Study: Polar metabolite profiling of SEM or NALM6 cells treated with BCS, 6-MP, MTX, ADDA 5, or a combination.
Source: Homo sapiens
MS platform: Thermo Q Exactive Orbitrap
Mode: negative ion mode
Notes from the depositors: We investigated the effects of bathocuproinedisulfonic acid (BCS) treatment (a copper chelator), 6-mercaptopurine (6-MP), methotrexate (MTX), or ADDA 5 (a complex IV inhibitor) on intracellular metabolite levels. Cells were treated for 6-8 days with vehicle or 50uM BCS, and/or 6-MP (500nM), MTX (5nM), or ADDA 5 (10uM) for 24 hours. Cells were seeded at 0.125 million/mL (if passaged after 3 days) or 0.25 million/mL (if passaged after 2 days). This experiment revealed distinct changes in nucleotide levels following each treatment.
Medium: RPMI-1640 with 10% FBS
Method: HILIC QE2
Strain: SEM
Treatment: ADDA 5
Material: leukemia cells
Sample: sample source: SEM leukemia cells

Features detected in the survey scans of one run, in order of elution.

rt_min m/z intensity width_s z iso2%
0.08 106.042 3.3e5 6 - -
0.11 152.037 1.7e5 8 - -
0.11 124.000 1.4e5 6 - -
0.13 75.009 1.3e5 105 - -
0.29 166.055 5.1e5 14 - -
0.34 94.981 2.0e6 6 - -
0.45 135.031 3.1e5 14 - -
0.47 166.055 5.2e5 9 - -
0.57 94.981 2.1e6 31 - -
0.68 166.055 5.1e5 8 - -
0.73 154.949 1.5e5 19 - -
0.78 135.031 2.8e5 12 - -
0.86 135.031 2.7e5 6 - -
1.04 81.046 3.6e5 12 - -
1.17 94.981 2.1e6 23 - -
1.17 135.031 2.8e5 20 1 -
1.30 81.046 3.7e5 8 - -
1.45 135.031 2.7e5 38 - -
1.53 166.055 5.3e5 39 - -
1.74 865.508 4.6e5 9 1 -
1.74 819.522 4.4e5 9 1 -
1.74 867.522 3.2e5 9 1 -
1.74 821.536 2.5e5 9 1 -
1.74 773.537 2.3e5 9 - -
1.74 841.508 2.1e5 9 1 -
1.74 869.537 1.9e5 8 1 46
1.74 795.522 1.5e5 10 - -
1.74 797.537 1.4e5 9 - -
1.74 843.523 1.4e5 8 - -
1.76 883.539 1.2e6 12 1 -
1.76 484.306 9.4e5 7 1 -
1.76 747.520 8.5e5 9 1 -
1.76 810.533 8.2e5 9 1 -
1.76 836.549 7.3e5 12 1 -
1.76 786.533 7.2e5 10 1 -
1.76 834.532 6.8e5 9 1 -
1.76 863.570 6.3e5 9 1 -
1.76 838.566 5.7e5 10 1 21
1.76 861.555 5.4e5 10 1 -
1.76 393.769 4.6e5 9 2 -
